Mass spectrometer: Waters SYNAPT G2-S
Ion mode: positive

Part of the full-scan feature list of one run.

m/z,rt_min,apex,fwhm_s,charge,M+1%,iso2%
476.3046,22.89,4.4e2,68,-,-,-
848.7722,22.89,4.3e2,98,-,-,-
483.1789,22.89,4.1e2,45,-,-,-
367.1557,22.89,4.1e2,41,-,-,-
296.2943,22.97,4.1e2,133,-,-,-
600.4663,22.97,3.6e2,32,-,-,-
118.0657,22.97,3.6e2,48,-,-,-
175.1326,22.97,3.4e2,64,-,-,-
427.3885,22.97,2.8e2,28,-,-,-
140.0016,23.03,9.0e2,113,-,-,-
538.1667,23.03,6.0e2,57,-,-,-
207.0346,23.03,5.4e2,32,-,-,-
211.1810,23.03,4.4e2,117,-,-,-
268.9797,23.03,4.0e2,40,-,-,-
291.9945,23.03,3.6e2,97,-,-,-
376.3554,23.03,3.3e2,48,-,-,-
215.1254,23.03,3.2e2,33,-,-,-
290.0153,23.03,3.2e2,33,-,-,-
231.1219,23.03,2.7e2,68,-,-,-
701.4065,23.11,6.0e2,109,-,-,-
271.1517,23.11,5.0e2,190,-,-,-
727.2123,23.11,4.4e2,37,-,-,-
849.7659,23.11,4.3e2,77,-,-,-
685.4352,23.11,3.9e2,28,-,-,-
551.4989,23.11,3.3e2,57,-,-,-
376.2176,23.11,3.2e2,33,-,-,-
101.0600,23.11,3.0e2,57,-,-,-
823.7521,23.11,2.9e2,28,-,-,-
590.4238,23.11,2.7e2,44,-,-,-
439.1954,23.16,8.6e2,28,-,-,-
242.2831,23.16,7.4e2,48,-,-,-
731.1321,23.16,4.5e2,178,-,-,-
709.4479,23.16,4.0e2,113,-,-,-
520.3325,23.16,3.1e2,52,-,-,-
165.1385,23.16,2.5e2,37,-,-,-
621.3872,23.24,5.4e2,102,-,-,-
389.2503,23.24,3.9e2,72,-,-,-
607.3863,23.24,3.8e2,48,-,-,-
264.1967,23.24,2.9e2,92,-,-,-
388.2545,23.24,2.8e2,37,-,-,-
236.1646,23.24,2.7e2,72,-,-,-
693.4480,23.24,2.6e2,40,-,-,-
729.2239,23.24,2.1e2,33,-,-,-
179.1180,23.30,4.0e2,57,-,-,-
389.1931,23.30,3.7e2,93,-,-,-
415.2535,23.30,3.7e2,28,-,-,-
805.4221,23.30,3.6e2,32,-,-,-
207.1493,23.30,2.9e2,24,-,-,-
319.1173,23.30,2.8e2,17,-,-,-
517.3449,23.36,4.8e2,65,-,-,-
504.1062,23.36,4.1e2,57,-,-,-
829.6678,23.36,3.3e2,60,-,-,-
370.3851,23.36,3.2e2,33,-,-,-
783.1467,23.44,8.1e2,198,-,-,-
282.0489,23.44,6.9e2,40,-,-,-
354.2844,23.44,5.6e2,45,-,-,-
345.1661,23.44,3.7e2,37,-,-,-
322.1372,23.44,3.7e2,37,-,-,-
278.1078,23.44,3.7e2,88,-,-,-
389.3952,23.44,3.4e2,40,-,-,-
523.5972,23.44,3.3e2,28,-,-,-
443.2159,23.44,2.9e2,28,-,-,-
542.2631,23.44,2.2e2,32,-,-,-
689.1963,23.50,9.9e2,110,-,-,-
297.2172,23.50,5.1e2,37,-,-,-
315.1794,23.50,5.1e2,68,-,-,-
119.0891,23.50,4.1e2,97,-,-,-
473.3236,23.50,4.0e2,32,-,-,-
301.1610,23.50,3.4e2,35,-,-,-
429.3181,23.50,2.9e2,24,-,-,-
228.1015,23.50,2.7e2,44,-,-,-
170.1662,23.50,2.6e2,73,-,-,-
693.1712,23.58,5.4e2,37,-,-,-
234.0804,23.58,4.2e2,25,-,-,-
822.7404,23.58,3.4e2,25,-,-,-
649.4280,23.58,3.1e2,17,-,-,-
496.4177,23.64,3.4e2,28,-,-,-
803.6492,23.64,2.9e2,35,-,-,-
335.3394,23.64,2.9e2,45,-,-,-
236.2011,23.64,2.8e2,53,-,-,-
153.0911,23.64,2.6e2,90,-,-,-
388.3930,23.72,8.7e2,246,-,-,-
727.2296,23.72,8.0e2,48,-,-,-
533.3415,23.72,5.3e2,105,-,-,-
328.2097,23.72,4.0e2,203,-,-,-
652.4069,23.72,3.1e2,53,-,-,-
212.1639,23.72,2.9e2,53,-,-,-
101.0597,23.72,2.8e2,28,-,-,-
154.1226,23.72,2.4e2,28,-,-,-
210.1846,23.78,7.7e2,81,-,-,-
837.2203,23.78,4.8e2,28,-,-,-
717.3620,23.78,4.7e2,122,-,-,-
459.3080,23.78,3.5e2,20,-,-,-
369.4257,23.78,3.1e2,24,-,-,-
825.7717,23.83,3.9e2,113,-,-,-
241.2345,23.83,3.2e2,85,-,-,-
591.3803,23.83,3.1e2,45,-,-,-
225.1602,23.83,2.9e2,77,-,-,-
665.4195,23.91,4.8e2,57,-,-,-
457.2640,23.91,4.3e2,25,-,-,-
820.7359,23.91,4.1e2,48,-,-,-
459.2742,23.91,3.7e2,28,-,-,-
239.1484,23.97,5.2e2,45,-,-,-
144.9274,23.97,4.2e2,182,-,-,-
810.7511,23.97,4.1e2,57,-,-,-
327.0737,23.97,4.0e2,28,-,-,-
817.6658,23.97,4.0e2,40,-,-,-
296.2927,23.97,3.9e2,48,-,-,-
605.3958,23.97,2.9e2,45,-,-,-
349.1829,24.05,6.5e2,88,-,-,-
445.2943,24.05,5.6e2,65,-,-,-
332.2127,24.05,3.8e2,68,-,-,-
278.9515,24.05,3.6e2,40,-,-,-
571.2715,24.05,3.4e2,40,-,-,-
317.1350,24.05,3.0e2,32,-,-,-
266.1953,24.05,2.9e2,28,-,-,-
237.1952,24.11,8.1e2,48,-,-,-
193.1433,24.11,4.0e2,60,-,-,-
841.6599,24.11,3.7e2,25,-,-,-
123.0554,24.11,2.9e2,32,-,-,-
329.1929,24.19,3.9e2,68,-,-,-
265.0181,24.19,2.8e2,28,-,-,-
207.1484,24.19,2.8e2,44,-,-,-
564.3608,24.19,2.7e2,37,-,-,-
294.9284,24.19,2.4e2,33,-,-,-
728.2229,24.25,5.9e2,20,-,-,-
631.1111,24.25,4.5e2,102,-,-,-
400.9831,24.25,4.1e2,77,-,-,-
649.4275,24.25,3.6e2,28,-,-,-
164.1070,24.25,2.8e2,37,-,-,-
489.0533,24.31,5.2e2,72,-,-,-
309.1868,24.31,3.7e2,32,-,-,-
415.2574,24.31,3.0e2,28,-,-,-
261.1093,24.31,2.6e2,33,-,-,-
794.7117,24.38,3.6e2,25,-,-,-
665.4598,24.38,3.6e2,40,-,-,-
835.7456,24.38,2.5e2,37,-,-,-
357.2413,24.44,4.2e2,118,-,-,-
811.7507,24.44,3.0e2,28,-,-,-
322.1378,24.44,2.6e2,20,-,-,-
170.1171,24.52,3.5e2,25,-,-,-
479.2755,24.58,4.0e2,73,-,-,-
162.8996,24.58,3.6e2,44,-,-,-
803.6483,24.58,2.9e2,40,-,-,-
271.1524,24.66,6.6e2,60,-,-,-
429.2996,24.66,4.1e2,25,-,-,-
345.1682,24.66,2.6e2,52,-,-,-
291.1388,24.66,2.1e2,32,-,-,-
